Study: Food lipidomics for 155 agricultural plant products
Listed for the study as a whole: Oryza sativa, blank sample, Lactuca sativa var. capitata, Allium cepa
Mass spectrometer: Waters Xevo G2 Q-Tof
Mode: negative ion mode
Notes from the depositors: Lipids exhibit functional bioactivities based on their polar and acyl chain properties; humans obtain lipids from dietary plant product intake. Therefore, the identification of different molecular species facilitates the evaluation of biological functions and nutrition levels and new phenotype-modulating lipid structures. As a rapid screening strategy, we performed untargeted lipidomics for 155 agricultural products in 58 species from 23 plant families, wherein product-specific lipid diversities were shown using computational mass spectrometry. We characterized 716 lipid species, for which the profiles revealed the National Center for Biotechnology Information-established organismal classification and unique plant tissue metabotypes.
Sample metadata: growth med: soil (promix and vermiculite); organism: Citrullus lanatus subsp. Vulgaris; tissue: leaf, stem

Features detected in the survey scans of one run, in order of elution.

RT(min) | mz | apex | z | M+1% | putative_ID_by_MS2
0.22 | 146.967 | 9.4e2 | - | - |
0.23 | 725.226 | 2.1e3 | - | - |
0.26 | 563.177 | 2.7e5 | 1 | 29 |
0.26 | 547.182 | 1.7e5 | 1 | 31 |
0.26 | 341.088 | 9.4e4 | 1 | 17 |
0.26 | 447.151 | 2.7e4 | 1 | 26 |
0.26 | 461.167 | 1.3e4 | 1 | 20 |
0.26 | 325.093 | 9.3e3 | - | - |
0.26 | 709.235 | 7.9e3 | 1 | 35 |
0.26 | 179.035 | 7.6e3 | 1 | 11 |
0.26 | 355.105 | 4.6e3 | - | - |
0.26 | 431.102 | 4.0e3 | - | - |
0.26 | 161.025 | 3.7e3 | 1 | 8 |
0.26 | 133.030 | 1.9e3 | - | - |
0.26 | 158.977 | 9.5e2 | 1 | 17 |
0.26 | 203.035 | 7.9e2 | - | - |
0.29 | 577.193 | 6.6e4 | 1 | 32 |
0.29 | 133.051 | 4.8e3 | - | - |
0.29 | 683.185 | 2.0e3 | 1 | 34 |
0.29 | 1127.360 | 1.9e3 | - | - |
0.29 | 593.188 | 1.0e3 | - | - |
0.29 | 296.086 | 9.9e2 | - | - |
0.29 | 889.276 | 7.5e2 | - | - |
0.33 | 610.180 | 4.2e3 | - | - |
0.33 | 626.174 | 2.3e3 | - | - |
0.33 | 193.050 | 1.6e3 | - | - |
0.36 | 178.843 | 2.0e3 | - | - |
0.36 | 599.154 | 1.2e3 | - | - |
0.36 | 100.935 | 1.0e3 | - | - |
0.38 | 652.067 | 8.5e2 | - | - |
0.38 | 180.842 | 8.3e2 | - | - |
0.49 | 465.950 | 1.1e3 | - | - |
0.50 | 219.847 | 1.2e3 | - | - |
0.59 | 109.041 | 7.7e2 | - | - |
0.60 | 564.188 | 8.7e2 | - | - |
0.61 | 219.849 | 1.0e3 | - | - |
0.62 | 564.184 | 8.5e2 | - | - |
0.65 | 221.845 | 8.4e2 | - | - |
0.66 | 100.935 | 7.7e2 | - | - |
0.78 | 219.846 | 1.3e3 | - | - |
0.84 | 100.934 | 7.6e2 | - | - |
0.85 | 221.845 | 8.7e2 | - | - |
0.88 | 563.182 | 9.8e2 | - | - |
0.89 | 341.086 | 1.0e3 | - | - |
0.90 | 197.809 | 1.0e3 | - | - |
0.90 | 221.843 | 7.4e2 | - | - |
0.93 | 563.174 | 1.3e3 | - | - |
0.97 | 221.844 | 9.3e2 | - | - |
0.99 | 109.041 | 8.7e2 | - | - |
1.01 | 219.848 | 1.5e3 | - | - |
1.04 | 176.843 | 9.9e2 | - | - |
1.04 | 341.088 | 8.4e2 | - | - |
1.09 | 219.846 | 1.5e3 | - | - |
1.15 | 197.806 | 9.3e2 | - | - |
1.16 | 100.933 | 1.6e3 | - | - |
1.17 | 180.840 | 7.7e2 | - | - |
1.18 | 221.844 | 8.7e2 | - | - |
1.26 | 176.843 | 9.2e2 | - | - |
1.32 | 195.811 | 7.7e2 | - | - |
1.45 | 180.840 | 9.0e2 | - | - |
1.46 | 176.844 | 1.3e3 | - | - |
1.47 | 255.818 | 8.4e2 | - | - |
1.47 | 221.843 | 1.1e3 | - | - |
1.50 | 197.807 | 8.6e2 | - | - |
1.55 | 559.316 | 1.0e3 | 1 | 32 |
1.62 | 255.824 | 7.6e2 | - | - |
1.64 | 221.843 | 8.7e2 | - | - |
1.65 | 476.278 | 1.0e3 | - | - |
1.66 | 109.041 | 7.9e2 | - | - |
1.66 | 199.808 | 7.9e2 | - | - |
1.66 | 195.812 | 8.2e2 | - | - |
1.69 | 197.810 | 8.8e2 | - | - |
1.70 | 195.810 | 7.6e2 | - | - |
1.72 | 100.935 | 1.2e3 | - | - |
1.77 | 219.846 | 1.4e3 | - | - |
1.78 | 197.808 | 1.1e3 | - | - |
1.82 | 180.840 | 7.6e2 | - | - |
1.83 | 485.283 | 1.2e4 | 1 | 32 |
1.84 | 769.435 | 9.8e2 | - | - |
1.85 | 176.843 | 1.0e3 | - | - |
1.87 | 723.430 | 7.4e2 | 1 | 50 |
1.90 | 802.432 | 1.0e3 | - | - |
1.90 | 785.430 | 9.3e2 | 1 | 56 |
1.90 | 739.425 | 7.6e2 | - | - |
1.90 | 775.406 | 9.5e2 | 1 | 34 |
1.91 | 767.425 | 1.1e3 | - | - |
1.94 | 452.281 | 2.2e3 | - | - |
1.94 | 178.843 | 1.9e3 | - | - |
1.95 | 176.842 | 1.1e3 | - | - |
2.02 | 176.844 | 1.1e3 | - | - |
2.05 | 109.039 | 8.1e2 | - | - |
2.06 | 109.041 | 8.5e2 | - | - |
2.14 | 121.042 | 7.5e2 | - | - |
2.18 | 493.295 | 2.4e3 | 1 | 36 |
2.18 | 837.504 | 1.5e3 | 1 | 41 |
2.18 | 821.506 | 9.7e2 | 1 | 66 |
2.19 | 610.374 | 1.1e4 | 1 | 32 |
2.19 | 627.367 | 7.4e2 | - | - |
2.20 | 550.354 | 9.9e2 | - | - |
2.20 | 195.812 | 8.6e2 | - | - |
2.25 | 180.841 | 7.8e2 | - | - |
2.26 | 221.843 | 7.9e2 | - | - |
2.31 | 255.822 | 7.9e2 | - | - |
2.34 | 176.844 | 1.2e3 | - | - |
2.35 | 219.846 | 1.3e3 | - | - |
2.35 | 197.806 | 1.2e3 | - | - |
2.35 | 770.438 | 1.1e3 | 1 | 39 |
2.36 | 753.445 | 1.8e3 | 1 | 45 |
2.40 | 277.220 | 8.4e2 | - | - |
2.41 | 277.215 | 9.0e2 | - | - |
2.42 | 765.446 | 1.4e3 | 1 | 40 |
2.43 | 176.845 | 8.5e2 | - | - |
2.43 | 782.448 | 8.6e2 | - | - |
2.45 | 645.417 | 5.0e3 | 1 | 34 |
2.45 | 635.395 | 9.1e2 | 1 | 50 |
2.50 | 195.812 | 8.8e2 | - | - |
2.51 | 176.847 | 8.6e2 | - | - |
2.51 | 158.975 | 1.3e3 | - | - |
2.52 | 219.846 | 1.0e3 | - | - |
2.52 | 851.518 | 1.4e3 | 1 | 61 |
2.55 | 646.423 | 9.6e2 | - | - |
2.56 | 635.389 | 1.2e3 | - | - |
2.57 | 255.824 | 8.3e2 | - | - |
2.60 | 219.845 | 1.2e3 | - | - |
2.61 | 851.519 | 9.9e2 | - | - |
2.61 | 199.806 | 7.5e2 | - | - |
2.62 | 100.933 | 1.7e3 | - | - |
2.63 | 868.520 | 9.9e2 | - | - |
2.63 | 867.516 | 7.9e2 | - | - |
2.64 | 197.809 | 1.0e3 | - | - |
2.64 | 109.040 | 8.2e2 | - | - |
2.65 | 852.519 | 8.8e2 | - | - |
2.68 | 255.819 | 8.8e2 | - | - |
2.71 | 279.232 | 9.0e2 | - | - |
2.72 | 1030.558 | 1.4e3 | - | - |
2.72 | 176.844 | 1.1e3 | - | - |
2.72 | 1005.534 | 1.1e3 | - | - |
2.72 | 645.415 | 1.0e3 | - | - |
2.73 | 967.565 | 4.1e3 | - | - |
2.73 | 1013.570 | 3.0e3 | 1 | 77 |
2.73 | 1004.540 | 1.1e3 | - | - |
2.73 | 997.574 | 2.2e3 | - | - |
2.74 | 1014.566 | 1.9e3 | 1 | 46 |
2.74 | 1030.569 | 1.2e3 | 1 | 66 |
2.74 | 951.564 | 9.7e2 | - | - |
2.74 | 1003.543 | 2.2e3 | - | - |
2.75 | 968.572 | 2.1e3 | 1 | 36 |
2.75 | 998.580 | 1.2e3 | - | - |
2.81 | 760.478 | 1.8e3 | 1 | 40 |
2.81 | 831.496 | 1.1e3 | 1 | 51 |
2.83 | 197.808 | 1.3e3 | - | - |
2.84 | 918.573 | 1.0e3 | - | - |
2.85 | 219.846 | 8.3e2 | - | - |
2.86 | 195.812 | 9.4e2 | - | - |
2.86 | 918.566 | 9.7e2 | - | - |
2.88 | 197.809 | 1.1e3 | - | - |
2.89 | 841.544 | 8.4e2 | - | - |
2.89 | 944.589 | 2.2e3 | 1 | 58 |
2.89 | 176.843 | 1.0e3 | - | - |
2.89 | 997.574 | 7.8e2 | 1 | 70 |
2.91 | 840.545 | 1.5e3 | - | - |
2.91 | 822.537 | 8.3e2 | - | - |
2.91 | 864.572 | 7.4e2 | - | - |
2.92 | 856.538 | 1.0e4 | 1 | 52 |
2.93 | 831.488 | 1.0e3 | - | - |
2.95 | 807.524 | 8.0e2 | - | - |
2.96 | 965.492 | 1.4e3 | 1 | 73 |
2.96 | 851.518 | 8.9e3 | 1 | 77 |
2.96 | 868.506 | 3.7e3 | 1 | 57 |
2.97 | 805.512 | 5.7e3 | 1 | 59 |
2.97 | 841.490 | 4.7e3 | 1 | 37 |
2.97 | 903.491 | 1.0e3 | - | - |
2.97 | 790.527 | 8.2e2 | - | - |
2.99 | 835.523 | 8.4e3 | 1 | 48 |
2.99 | 825.491 | 2.4e3 | 1 | 45 |
2.99 | 789.512 | 2.1e3 | 1 | 35 |
2.99 | 787.501 | 1.9e3 | 1 | 73 |
2.99 | 158.975 | 1.4e3 | - | - |
3.01 | 617.408 | 6.7e3 | 1 | 39 |
3.01 | 833.511 | 1.2e3 | 1 | 36 |
3.02 | 607.378 | 7.8e2 | - | - |
3.04 | 195.812 | 8.1e2 | - | - |
3.05 | 958.596 | 8.5e2 | - | - |
3.06 | 870.553 | 2.1e3 | 1 | 41 |
3.07 | 946.603 | 1.7e3 | 1 | 58 |
3.08 | 842.559 | 1.2e3 | 1 | 52 |
3.09 | 945.584 | 1.0e3 | - | - |
3.10 | 858.553 | 1.1e4 | 1 | 56 |
3.13 | 805.526 | 1.2e3 | 1 | 47 |
3.14 | 619.424 | 1.8e4 | 1 | 37 |
3.14 | 609.395 | 4.4e3 | - | - |
3.14 | 178.843 | 1.2e3 | - | - |
3.14 | 838.536 | 7.4e2 | - | - |
3.15 | 611.390 | 1.8e3 | 1 | 42 |
3.16 | 734.477 | 2.3e3 | 1 | 36 |
3.16 | 636.411 | 9.6e2 | - | - |
3.19 | 822.534 | 7.7e2 | - | - |
3.21 | 922.605 | 1.2e3 | 1 | 78 |
3.21 | 937.419 | 9.3e2 | 1 | 58 |
3.22 | 837.486 | 9.7e4 | 1 | 51 |
3.23 | 834.552 | 1.8e4 | 1 | 46 |
3.23 | 787.471 | 2.0e3 | - | - |
3.23 | 818.553 | 1.7e3 | 1 | 57 |
3.23 | 607.424 | 1.5e3 | 1 | 57 |
3.25 | 853.488 | 6.4e3 | 1 | 44 |
3.27 | 953.551 | 6.6e3 | 1 | 54 |
3.27 | 872.567 | 9.7e2 | 1 | 39 |
3.28 | 619.424 | 1.6e4 | 1 | 36 |
3.28 | 609.392 | 2.5e3 | 1 | 31 |
3.28 | 945.518 | 8.5e2 | - | - |
3.30 | 158.975 | 1.3e3 | - | - |
3.30 | 860.576 | 9.3e2 | - | - |
3.30 | 943.518 | 7.6e2 | - | - |
3.32 | 813.486 | 6.1e3 | 1 | 61 |
3.33 | 736.494 | 3.0e3 | 1 | 48 |
3.33 | 765.471 | 3.4e3 | 1 | 44 |
3.35 | 759.482 | 1.8e3 | 1 | 29 |
3.35 | 178.839 | 1.4e3 | - | - |
3.36 | 611.412 | 4.8e3 | 1 | 51 |
3.36 | 283.265 | 1.9e3 | - | - |
3.36 | 824.549 | 9.8e2 | 1 | 52 |
3.36 | 621.439 | 2.8e4 | 1 | 39 |
3.37 | 801.489 | 3.9e3 | - | - |
3.37 | 848.569 | 3.1e3 | 1 | 39 |
3.37 | 803.489 | 8.4e2 | - | - |
3.39 | 839.502 | 3.8e4 | 1 | 50 |
3.39 | 180.839 | 7.4e2 | - | - |
3.40 | 967.569 | 6.0e3 | 1 | 48 |
3.41 | 855.508 | 9.0e3 | 1 | 54 |
3.41 | 817.489 | 9.1e2 | - | - |
3.43 | 197.807 | 8.2e2 | - | - |
3.45 | 813.489 | 2.6e3 | 1 | 54 |
3.45 | 789.490 | 1.3e3 | - | - |
3.45 | 955.567 | 5.4e3 | 1 | 53 |
3.45 | 972.560 | 9.0e2 | - | - |
3.45 | 827.502 | 8.9e2 | 1 | 50 |
3.46 | 816.537 | 2.7e3 | 1 | 45 |
3.46 | 945.539 | 1.4e3 | 1 | 82 |
3.47 | 829.493 | 1.0e3 | - | - |
3.47 | 997.559 | 9.2e2 | - | - |
3.47 | 865.518 | 2.9e3 | - | - |
3.47 | 867.533 | 9.4e2 | - | - |
3.48 | 738.511 | 2.5e3 | 1 | 52 |
3.48 | 800.549 | 1.5e3 | 1 | 58 |
3.49 | 705.452 | 8.5e3 | 1 | 46 |
3.51 | 791.497 | 7.2e3 | 1 | 47 |
3.51 | 767.483 | 1.4e3 | 1 | 46 |
3.53 | 981.582 | 3.4e5 | 1 | 56 |
3.53 | 815.501 | 2.1e5 | 1 | 50 |
3.53 | 935.578 | 1.8e4 | 1 | 65 |
3.53 | 995.595 | 1.1e4 | 1 | 58 |
3.53 | 998.574 | 5.0e3 | - | - |
3.53 | 820.511 | 7.8e2 | - | - |
3.57 | 741.474 | 4.7e4 | 1 | 47 |
3.57 | 831.506 | 2.1e4 | 1 | 44 | PI 34:3, C43H77O13P [M-H]-
3.57 | 841.517 | 1.6e4 | 1 | 49 |
3.57 | 971.552 | 1.1e3 | - | - |
3.60 | 857.518 | 4.3e3 | - | - |
3.63 | 822.530 | 3.2e4 | 1 | 50 | PC 36:6, C44H76NO8P [M+HCOO]-
3.63 | 957.582 | 1.7e4 | 1 | 56 |
3.63 | 1521.025 | 8.8e2 | - | - |
3.65 | 743.489 | 4.6e4 | 1 | 45 | PG 34:3, C40H73O10P [M-H]-
3.65 | 734.478 | 2.1e4 | 1 | 44 | PE 36:6, C41H70NO8P [M-H]-
3.65 | 805.513 | 8.6e3 | 1 | 52 |
3.65 | 1487.980 | 3.5e3 | - | - |
3.65 | 844.418 | 1.6e3 | - | - |
3.65 | 717.477 | 1.1e3 | - | - |
3.68 | 817.515 | 2.8e4 | 1 | 46 |
3.68 | 707.467 | 1.5e4 | 1 | 43 |
3.71 | 984.601 | 1.2e4 | 1 | 31 |
3.74 | 1578.022 | 2.0e3 | - | - |
3.76 | 749.522 | 1.3e3 | - | - |
3.76 | 158.976 | 8.8e2 | - | - |
3.79 | 819.529 | 1.1e6 | 1 | 49 |
3.79 | 758.544 | 7.7e4 | 1 | 49 | C41H76NO11-
3.79 | 712.539 | 2.6e4 | - | - | C40H74NO9-
3.79 | 773.523 | 1.2e4 | 1 | 47 |
3.79 | 836.527 | 1.1e4 | 1 | 47 |
3.79 | 858.547 | 3.4e3 | - | - |
3.79 | 277.218 | 2.9e3 | - | - |
3.79 | 811.498 | 2.3e3 | 1 | 34 |
3.79 | 761.558 | 2.1e3 | - | - |
3.79 | 714.546 | 2.0e3 | - | - |
3.79 | 1598.078 | 1.1e3 | - | - |
3.79 | 816.523 | 8.6e2 | - | - |
3.82 | 793.517 | 2.4e4 | 1 | 45 | SQDG 32:0, C41H78O12S [M-H]-
3.82 | 843.532 | 2.3e4 | 1 | 49 |
3.82 | 736.495 | 1.7e4 | 1 | 44 |
3.82 | 824.548 | 1.4e4 | 1 | 52 | PC 36:5, C44H78NO8P [M+HCOO]-
3.82 | 1521.041 | 3.1e3 | - | - |
3.86 | 683.469 | 1.9e4 | 1 | 39 | *OCC(COP(=O)(O)OC)O* with * = 2 chains, 34:3 in total, C38H69O8P [M-H]-
3.86 | 860.544 | 3.0e3 | - | - |
3.89 | 959.598 | 9.3e4 | 1 | 59 |
3.89 | 795.527 | 2.6e4 | 1 | 52 |
3.89 | 913.594 | 6.6e3 | - | - |
3.89 | 709.482 | 5.0e3 | 1 | 49 |
3.89 | 812.524 | 2.1e3 | - | - |
3.89 | 1472.027 | 1.3e3 | - | - |
3.89 | 1429.974 | 1.1e3 | - | - |
3.92 | 745.504 | 4.7e4 | 1 | 44 | PG 34:2, C40H75O10P [M-H]-
3.92 | 1493.017 | 4.8e3 | 1 | 101 |
3.92 | 845.436 | 1.4e3 | - | - |
3.96 | 800.546 | 6.5e4 | 1 | 45 | PC 34:3, C42H78NO8P [M+HCOO]-
3.96 | 721.503 | 5.4e4 | 1 | 39 | PG 32:0, C38H75O10P [M-H]-
3.96 | 1469.022 | 3.9e3 | 1 | 57 |
3.96 | 1501.046 | 1.4e3 | 1 | 66 |
3.96 | 821.429 | 7.8e2 | - | - |
3.96 | 1557.096 | 7.7e2 | - | - |
3.99 | 712.494 | 7.6e4 | 1 | 47 | PE 34:3, C39H72NO8P [M-H]-
3.99 | 821.543 | 4.7e4 | - | - |
3.99 | 823.553 | 6.0e3 | - | - |
3.99 | 838.535 | 2.9e3 | - | - |
3.99 | 846.544 | 1.2e3 | - | - |
4.03 | 747.520 | 4.1e4 | 1 | 47 | PG 34:1, C40H77O10P [M-H]-
4.03 | 826.561 | 1.9e4 | 1 | 49 |
4.03 | 685.483 | 1.4e4 | 1 | 47 | C38H70O8P-
4.03 | 1496.050 | 2.8e3 | 1 | 89 |
4.03 | 1462.023 | 2.0e3 | - | - |
4.03 | 1434.010 | 1.8e3 | - | - |
4.06 | 738.509 | 1.4e4 | 1 | 53 | PE 36:4, C41H74NO8P [M-H]-
4.06 | 861.552 | 4.5e3 | 1 | 29 |
4.06 | 733.504 | 1.4e3 | - | - |
4.06 | 847.445 | 1.1e3 | - | - |
4.09 | 961.612 | 1.2e4 | - | - |
4.09 | 659.467 | 3.7e3 | 1 | 26 |
4.11 | 847.560 | 3.4e3 | 1 | 53 |
4.11 | 776.548 | 1.6e3 | 1 | 50 |
4.13 | 735.522 | 1.3e3 | - | - |
4.15 | 871.566 | 2.1e3 | - | - |
4.15 | 178.842 | 1.9e3 | - | - |
4.15 | 773.533 | 1.8e3 | - | - |
4.15 | 835.560 | 1.0e3 | - | - |
4.17 | 797.543 | 4.7e4 | 1 | 50 |
4.17 | 787.516 | 4.3e3 | 1 | 41 |
4.17 | 815.543 | 3.0e3 | - | - |
4.17 | 711.499 | 2.8e3 | - | - |
4.17 | 911.519 | 2.0e3 | 1 | 79 |
4.17 | 1555.113 | 1.9e3 | 1 | 74 |
4.17 | 811.559 | 1.2e3 | - | - |
4.17 | 176.843 | 1.1e3 | - | - |
4.17 | 918.643 | 8.7e2 | 1 | 41 |
4.19 | 802.561 | 3.9e4 | 1 | 50 |
4.19 | 1467.046 | 2.4e3 | 1 | 116 |
4.19 | 1472.074 | 2.0e3 | - | - |
4.19 | 661.483 | 1.5e3 | 1 | 41 |
4.19 | 743.537 | 1.3e3 | - | - |
4.21 | 714.508 | 6.0e4 | 1 | 44 | PE 34:2, C39H74NO8P [M-H]-
4.21 | 747.518 | 3.4e4 | 1 | 44 | PG 34:1, C40H77O10P [M-H]-
4.21 | 847.559 | 3.0e3 | - | - |
4.21 | 1463.029 | 1.3e3 | 1 | 110 |
4.21 | 1506.080 | 8.3e2 | - | - |
4.21 | 1432.026 | 7.4e2 | - | - |
4.25 | 823.558 | 2.0e4 | 1 | 56 |
4.25 | 987.628 | 1.1e4 | 1 | 57 |
4.25 | 840.545 | 2.5e3 | - | - |
4.25 | 1527.080 | 1.4e3 | 1 | 39 |
4.25 | 1493.073 | 1.2e3 | - | - |
4.27 | 687.498 | 2.4e3 | - | - |
4.27 | 813.523 | 2.0e3 | - | - |
4.32 | 749.535 | 3.1e4 | 1 | 49 | PG 34:0, C40H79O10P [M-H]-
4.32 | 963.629 | 2.7e3 | - | - |
4.32 | 1497.112 | 2.6e3 | 1 | 71 |
4.32 | 1500.080 | 2.5e3 | 1 | 80 |
4.34 | 746.570 | 1.2e4 | 1 | 54 |
4.34 | 849.575 | 1.5e3 | - | - |
4.34 | 560.484 | 8.8e2 | - | - |
4.34 | 845.568 | 8.1e2 | - | - |
4.38 | 828.577 | 1.9e4 | 1 | 50 |
4.38 | 740.526 | 1.4e4 | 1 | 40 | PE 36:3, C41H76NO8P [M-H]-
4.38 | 714.513 | 3.0e3 | - | - |
4.38 | 775.545 | 1.2e3 | - | - |
4.39 | 816.559 | 2.7e3 | 1 | 55 |
4.39 | 766.543 | 1.1e3 | 1 | 44 |
4.41 | 799.558 | 9.4e3 | 1 | 64 |
4.41 | 713.515 | 3.5e3 | - | - |
4.41 | 789.526 | 1.4e3 | - | - |
4.41 | 728.527 | 9.1e2 | - | - |
4.43 | 989.647 | 3.9e3 | - | - |
4.43 | 411.383 | 7.8e2 | - | - |
4.45 | 804.577 | 6.5e3 | 1 | 41 |
4.45 | 687.500 | 1.9e3 | 1 | 15 |
4.47 | 716.525 | 2.9e3 | 1 | 49 |
4.49 | 951.514 | 4.0e5 | 1 | 76 |
4.49 | 965.530 | 9.3e3 | 1 | 84 |
4.49 | 968.509 | 6.6e3 | 1 | 81 |
4.49 | 952.688 | 3.2e3 | 1 | 48 |
4.49 | 1001.534 | 1.2e3 | - | - |
4.49 | 197.808 | 1.0e3 | - | - |
4.51 | 1002.534 | 1.3e3 | - | - |
4.51 | 944.474 | 8.4e2 | - | - |
4.53 | 941.491 | 2.1e3 | 1 | 83 |
4.54 | 1065.495 | 5.6e3 | 1 | 94 |
4.54 | 990.536 | 2.8e3 | 1 | 77 |
4.54 | 1004.534 | 1.3e3 | - | - |
4.54 | 1014.540 | 9.5e2 | 1 | 68 |
4.54 | 1019.522 | 8.7e2 | - | - |
4.54 | 1013.545 | 8.4e2 | - | - |
4.54 | 195.813 | 8.1e2 | - | - |
4.55 | 760.589 | 2.8e3 | 1 | 49 |
4.55 | 989.533 | 1.6e3 | - | - |
